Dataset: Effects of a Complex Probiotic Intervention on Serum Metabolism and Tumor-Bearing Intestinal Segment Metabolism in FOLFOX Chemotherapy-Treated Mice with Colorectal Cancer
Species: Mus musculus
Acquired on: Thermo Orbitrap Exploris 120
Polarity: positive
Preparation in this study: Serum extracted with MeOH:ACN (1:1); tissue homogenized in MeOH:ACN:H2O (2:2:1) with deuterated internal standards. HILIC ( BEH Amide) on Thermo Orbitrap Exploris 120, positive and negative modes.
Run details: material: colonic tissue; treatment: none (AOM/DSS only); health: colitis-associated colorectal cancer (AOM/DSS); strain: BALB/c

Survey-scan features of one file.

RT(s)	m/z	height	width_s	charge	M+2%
232	220.118	6.1e5	3	-	-
232	324.097	5.5e5	4	-	-
232	303.130	5.3e5	3	-	-
232	162.076	3.5e5	5	-	-
232	389.215	3.3e5	4	-	-
232	156.102	3.0e5	3	-	-
232	258.144	2.9e5	3	-	-
232	206.055	2.8e5	3	-	-
232	487.263	2.7e5	3	-	-
232	430.205	2.7e5	3	-	-
232	124.024	2.2e5	14	-	-
232	247.004	1.6e5	11	-	-
232	167.048	1.4e5	15	-	-
232	352.055	1.3e5	7	-	-
232	300.942	1.3e5	6	-	-
232	219.097	2.3e6	3	1	-
232	276.156	4.9e5	4	-	-
232	235.129	3.0e5	9	-	-
232	402.209	2.7e5	3	-	-
232	241.079	2.5e5	2	-	-
232	417.246	2.3e5	4	-	-
232	401.214	2.0e5	4	-	-
232	270.145	1.7e5	10	-	-
232	148.097	1.5e5	13	-	-
232	164.082	1.3e5	12	-	-
232	174.160	1.2e5	13	-	-
233	348.070	1.8e6	5	1	-
233	129.102	4.7e5	11	-	-
233	278.076	3.2e5	5	-	-
233	370.052	2.6e5	5	-	-
233	392.034	2.2e5	4	-	-
233	120.081	2.1e5	15	-	-
233	413.203	1.8e5	4	-	-
234	222.014	1.5e6	3	-	-
234	243.996	1.4e6	3	-	-
234	157.083	7.9e5	13	-	-
234	272.172	6.4e5	6	1	-
234	259.970	5.1e5	3	-	-
234	192.098	2.3e5	6	-	-
234	88.076	2.3e5	15	-	-
234	296.087	1.8e5	4	-	-
234	294.050	1.5e5	4	-	-
235	235.092	1.1e6	4	1	-
235	144.927	2.3e5	11	-	-
235	257.074	2.0e5	3	-	-
235	279.056	1.8e5	4	-	-
235	496.324	1.7e5	6	-	-
235	276.119	2.0e6	3	-	-
235	217.082	9.7e5	3	-	-
235	91.050	7.5e5	13	-	-
235	298.101	4.9e5	3	-	-
235	330.073	3.3e5	9	-	-
235	316.150	3.0e5	3	-	-
235	106.086	2.5e5	15	-	-
235	302.146	1.9e5	5	-	-
235	165.066	1.6e5	15	-	-
236	304.017	1.6e6	4	1	-
236	243.109	1.1e6	4	1	-
236	319.991	6.1e5	4	-	-
236	106.050	5.9e5	6	-	-
236	241.129	5.7e5	4	-	-
236	342.166	5.4e5	4	-	-
236	218.077	4.9e5	3	-	-
236	242.042	4.1e5	4	-	-
236	205.118	4.0e5	4	-	-
236	369.007	3.5e5	4	-	-
236	325.999	3.5e5	4	-	-
236	173.021	2.4e5	4	-	-
236	284.085	2.1e5	4	-	-
236	541.081	2.1e5	3	-	-
236	130.086	1.8e5	14	-	-
236	519.099	1.7e5	3	-	-
236	139.050	1.7e5	15	-	-
236	221.077	1.6e5	3	-	-
236	325.043	1.6e5	4	-	-
236	343.234	1.4e5	4	-	-
236	188.092	1.2e5	4	-	-
236	389.178	1.2e5	4	-	-
236	386.008	1.2e5	3	-	-
237	285.119	2.2e6	4	1	-
237	401.061	2.0e6	3	-	-
237	122.081	9.0e5	13	-	-
237	423.043	8.4e5	3	-	-
237	298.009	6.6e5	4	-	-
237	290.207	5.0e5	4	-	-
237	181.028	4.5e5	36	-	-
237	203.150	4.2e5	15	-	-
237	347.204	3.8e5	4	-	-
237	343.209	3.6e5	4	-	-
237	377.074	2.8e5	3	-	-
237	158.092	2.6e5	14	-	-
237	110.071	2.2e5	11	-	-
237	381.213	2.1e5	7	-	-
237	345.224	2.0e5	3	-	-
237	341.973	1.9e5	3	-	-
237	163.050	1.8e5	13	-	-
237	384.981	1.7e5	3	-	-
237	320.156	1.7e5	3	-	-
237	298.053	1.6e5	5	-	-
237	360.163	1.3e5	3	-	-
237	598.307	1.2e5	8	2	-
237	374.240	1.2e5	6	-	-
237	114.066	2.2e6	15	-	-
237	150.112	1.5e6	24	1	-
237	231.109	1.3e6	4	-	-
237	116.070	1.2e6	16	-	-
237	430.704	1.2e6	3	2	-
237	355.092	8.3e5	4	1	-
237	345.084	7.7e5	3	-	-
237	262.176	7.2e5	3	-	-
237	303.177	5.5e5	3	-	-
237	140.002	5.5e5	32	-	-
237	262.103	5.1e5	5	-	-
237	128.071	5.0e5	17	-	-
237	300.156	4.2e5	4	1	-
237	228.027	4.1e5	4	-	-
237	210.134	3.0e5	4	-	-
237	74.060	3.0e5	15	-	-
237	286.140	2.6e5	3	-	-
237	250.009	2.6e5	4	-	-
237	341.182	2.2e5	4	-	-
237	367.198	2.2e5	5	-	-
237	361.057	1.7e5	3	-	-
237	216.134	1.5e5	15	-	-
237	411.745	1.5e5	6	2	-
237	112.062	1.4e5	13	-	-
238	205.082	2.3e6	3	-	-
238	247.094	1.8e6	3	-	-
238	177.033	1.6e6	3	-	-
238	142.938	1.2e6	3	-	-
238	274.103	1.1e6	3	-	-
238	136.062	8.8e5	7	-	-
238	229.118	7.8e5	3	-	-
238	164.920	6.8e5	3	-	-
238	303.130	6.5e5	3	-	-
238	336.088	6.2e5	2	-	-
238	703.575	6.0e5	3	1	-
238	323.102	4.8e5	3	-	-
238	158.912	4.1e5	2	-	-
238	401.984	3.6e5	2	-	-
238	560.079	3.1e5	3	-	-
238	288.065	3.0e5	3	-	-
238	112.050	2.4e5	14	-	-
238	244.093	2.0e5	4	-	-
238	347.025	1.8e5	5	-	-
238	309.014	1.7e5	3	-	-
238	164.045	1.6e5	5	-	-
238	132.066	1.4e5	13	-	-
238	258.092	1.3e5	4	-	-
239	227.066	2.4e5	6	-	-
240	712.953	2.4e5	4	-	-
240	593.003	2.3e6	3	1	22
240	363.015	2.2e6	3	-	-
240	707.998	2.2e6	3	1	27
240	478.009	1.9e6	3	-	-
240	937.985	1.5e6	3	-	-
240	230.995	1.2e6	3	-	-
240	822.991	9.5e5	3	-	-
240	939.982	5.9e5	3	-	-
240	575.977	3.9e5	3	-	-
240	460.983	3.7e5	3	-	-
240	480.005	3.2e5	3	-	-
240	824.988	3.1e5	3	-	-
240	250.017	3.0e5	3	-	-
240	365.010	2.8e5	3	-	-
240	345.989	2.1e5	3	-	-
240	942.940	1.5e5	3	-	-
240	827.947	1.2e5	4	-	-
241	597.959	2.6e5	4	-	-
242	137.983	5.7e5	6	-	-
242	235.950	2.6e5	4	-	-
242	292.942	1.4e5	5	-	-
242	565.138	1.3e5	4	-	-
242	350.932	1.2e5	4	-	-
243	148.060	1.1e6	3	-	-
243	204.087	5.0e5	3	-	-
243	257.932	3.0e5	4	-	-
243	186.076	2.0e5	3	-	-
243	608.089	1.8e5	3	-	-
243	264.040	1.6e5	2	-	-
243	120.956	1.5e5	4	-	-
243	289.151	1.4e5	3	-	-
243	142.938	1.4e6	5	-	-
243	130.050	1.0e6	3	1	-
243	262.888	9.7e5	4	-	-
243	278.862	8.4e5	4	-	-
243	158.912	6.4e5	4	-	-
243	282.035	3.0e5	6	-	-
243	398.812	2.6e5	3	-	-
243	382.837	2.5e5	4	-	-
243	202.997	2.4e5	6	-	-
243	294.836	2.3e5	4	-	-
243	218.975	2.2e5	6	-	-
243	219.097	2.0e5	4	-	-
243	240.906	1.9e5	4	-	-
243	174.886	1.3e5	4	-	-
243	345.084	1.3e5	8	-	-
243	231.109	1.3e5	6	-	-
243	414.786	1.2e5	3	-	-
244	235.092	1.6e6	5	1	-
244	132.077	1.4e6	33	-	-
244	276.119	1.3e6	4	1	-
244	164.920	4.5e5	8	-	-
244	336.088	4.0e5	5	-	-
244	256.094	4.0e5	6	-	-
244	242.079	3.9e5	6	-	-
244	275.135	3.7e5	4	-	-
244	468.020	3.2e5	4	-	-
244	414.246	2.7e5	6	-	-
244	229.118	2.5e5	5	-	-
244	397.208	2.2e5	4	-	-
244	164.045	1.6e5	12	-	-
244	418.205	1.5e5	4	-	-
244	362.084	1.5e5	6	-	-
244	165.066	1.5e5	83	-	-
244	332.156	1.4e5	5	-	-
244	70.065	1.3e5	33	-	-
244	300.844	1.3e5	4	-	-
244	284.870	1.3e5	4	-	-
245	357.056	2.2e6	3	-	-
245	154.074	1.1e6	8	-	-
245	120.065	8.0e5	12	-	-
245	703.575	6.4e5	7	1	19
245	133.061	6.3e5	8	-	-
245	174.087	6.0e5	33	-	-
245	477.005	5.3e5	3	-	-
245	128.071	5.2e5	33	-	-
245	91.050	5.0e5	20	-	-
245	84.044	3.9e5	11	-	-
245	373.030	3.8e5	3	-	-
245	272.088	3.6e5	5	-	-
245	278.160	3.0e5	4	2	-
245	734.570	3.0e5	6	1	-
245	261.119	2.9e5	4	-	-
245	205.082	2.7e5	5	-	-
245	411.745	2.6e5	5	2	-
245	277.085	2.4e5	3	-	-
245	249.119	2.3e5	6	-	-
245	102.055	2.0e5	33	-	-
245	330.073	2.0e5	27	-	-
245	249.108	2.0e5	8	-	-
245	731.607	1.9e5	7	1	-
245	363.187	1.9e5	3	-	-
245	162.076	1.5e5	32	-	-
245	274.103	1.5e5	6	-	-
245	149.064	1.3e5	8	-	-
245	323.102	1.3e5	6	-	-
245	813.685	1.2e5	6	-	-
245	203.103	1.3e6	4	1	-
245	426.048	9.0e5	5	1	-
245	221.113	8.6e5	4	-	-
245	292.114	7.1e5	3	-	-
245	370.052	6.6e5	6	1	-
245	176.103	5.3e5	8	-	-
245	379.038	4.3e5	3	-	-
245	262.103	3.4e5	6	-	-
245	177.033	3.4e5	6	-	-
245	180.894	2.4e5	13	-	-
245	159.076	2.2e5	12	-	-
245	395.012	2.1e5	3	-	-
245	468.095	2.0e5	6	-	-
245	150.058	1.9e5	35	-	-
245	120.011	1.8e5	21	-	-
245	185.092	1.7e5	5	-	-
245	163.050	1.7e5	39	-	-
245	386.026	1.4e5	5	-	-
245	112.062	1.3e5	34	-	-
246	247.129	1.7e6	3	-	-
246	260.172	6.8e5	10	1	12
246	465.990	2.3e5	6	-	-
246	168.077	2.1e5	26	-	-
246	129.066	1.7e5	18	-	-
246	392.034	1.7e5	6	-	-
246	314.952	1.4e5	4	-	-
246	385.129	1.3e5	13	-	-
246	271.104	1.3e5	12	-	-
246	416.250	1.3e5	4	-	-
247	346.041	1.9e6	6	1	6
247	112.050	9.0e5	6	-	-
247	405.198	4.7e5	3	-	-
247	362.015	4.7e5	6	-	-
247	276.167	3.4e5	10	-	-
247	368.023	3.4e5	5	-	-
247	216.985	2.6e5	6	-	-
247	383.997	1.7e5	5	-	-
247	232.959	1.4e5	6	-	-
247	143.081	1.3e5	33	-	-
247	333.141	1.3e5	5	-	-
247	167.048	1.3e5	40	-	-
247	180.088	1.5e6	3	-	-
247	317.193	4.1e5	7	-	-
247	157.083	3.4e5	9	-	-
247	361.066	2.6e5	8	-	-
247	233.113	1.8e5	4	-	-
247	280.092	1.6e5	18	-	-
247	211.192	1.6e5	29	-	-
247	343.197	1.4e5	3	-	-
248	212.043	1.8e6	3	-	-
248	170.092	3.8e5	32	-	-
248	289.187	3.5e5	4	-	-
248	285.119	3.2e5	17	-	-
248	416.225	3.1e5	6	-	-
248	568.139	2.5e5	4	-	-
248	216.014	2.2e5	3	-	-
248	240.132	2.2e5	4	-	-
248	333.188	2.1e5	6	-	-
248	200.139	1.3e5	6	-	-
249	244.022	6.5e5	3	-	-
249	475.263	4.5e5	4	-	-
249	266.004	3.5e5	3	-	-
249	238.135	2.9e5	3	-	-
249	568.185	2.7e5	4	-	-
249	140.118	2.6e5	34	-	-
249	188.114	2.4e5	6	-	-
249	177.123	2.3e5	19	-	-
249	321.676	1.6e5	4	-	-
249	359.204	1.5e5	9	-	-
249	287.985	1.3e5	3	-	-
249	331.055	1.3e5	3	-	-
249	347.167	1.2e5	5	-	-
249	269.161	1.2e5	24	-	-
249	201.123	1.2e5	4	-	-
250	489.115	1.2e6	3	-	-
250	290.146	9.8e5	4	-	-
250	364.065	8.3e5	8	1	-
250	313.064	5.8e5	3	-	-
250	275.160	3.3e5	8	-	-
250	331.044	3.0e5	4	-	-
250	325.043	1.6e5	6	-	-
250	78.956	1.3e5	24	-	-
250	184.958	1.3e5	7	-	-
250	174.135	1.4e6	7	1	-
250	112.087	6.0e5	24	-	-
250	374.215	5.1e5	6	1	-
250	386.047	2.1e5	5	-	-
250	152.057	2.0e5	5	-	-
250	84.081	1.9e5	30	-	-
250	423.048	1.9e5	6	-	-
250	274.990	1.8e5	11	-	-
250	124.024	1.7e5	34	-	-
250	182.058	1.4e5	4	-	-
250	342.166	1.3e5	4	-	-
251	114.066	2.3e6	31	-	-
251	339.097	1.1e6	4	-	-
251	261.156	1.1e6	4	1	-
251	361.079	1.1e6	4	-	-
251	363.081	6.2e5	6	1	-
251	159.168	3.4e5	23	-	-
251	377.053	3.2e5	4	-	-
251	126.102	2.7e5	32	-	-
251	300.203	2.4e5	13	-	-
251	213.098	1.8e5	24	-	-
251	204.087	1.7e5	6	-	-
251	383.061	1.5e5	3	-	-
251	420.163	1.4e5	3	-	-
252	654.096	7.6e5	4	1	-
252	447.068	4.4e5	3	-	-
252	676.079	1.8e5	3	-	-
252	189.179	1.5e5	27	-	-
252	227.114	1.5e5	24	-	-
252	404.226	1.4e5	10	-	-
252	356.076	8.0e5	3	-	-
252	476.247	3.2e5	3	-	-
252	378.058	2.6e5	3	-	-
252	323.169	1.5e5	4	-	-
253	371.036	1.3e6	6	1	-
253	165.051	8.7e5	83	-	-
253	137.046	5.2e5	10	-	-
253	387.011	3.8e5	6	-	-
253	142.035	1.2e5	29	-	-
254	275.171	1.9e6	4	1	-
254	308.102	1.3e6	3	-	-
254	375.199	7.4e5	4	-	-
254	343.209	7.2e5	9	1	-
254	259.093	5.4e5	3	-	-
254	407.229	3.7e5	5	-	-
254	324.046	3.4e5	6	-	-
254	393.019	3.0e5	6	-	-
254	258.144	1.7e5	6	-	-
254	408.993	1.6e5	6	-	-
254	243.109	1.4e5	24	-	-
254	257.161	1.2e5	4	-	-
254	284.053	4.8e5	5	-	-
254	140.002	4.6e5	69	-	-
254	486.115	2.8e5	4	-	-
254	107.967	2.2e5	23	-	-
254	531.293	2.1e5	4	2	-
254	445.158	2.1e5	5	-	-
254	346.208	1.9e5	7	-	-
254	302.064	1.8e5	6	-	-
254	361.183	1.8e5	4	-	-
254	363.163	1.5e5	4	-	-
254	144.927	1.3e5	22	-	-
255	289.162	1.4e6	5	1	-
255	223.082	1.1e6	7	1	-
255	263.087	4.0e5	4	-	-
255	140.093	2.3e5	11	-	-
255	390.210	1.8e5	9	-	-
255	362.204	1.7e5	5	-	-
255	503.258	1.3e5	3	-	-
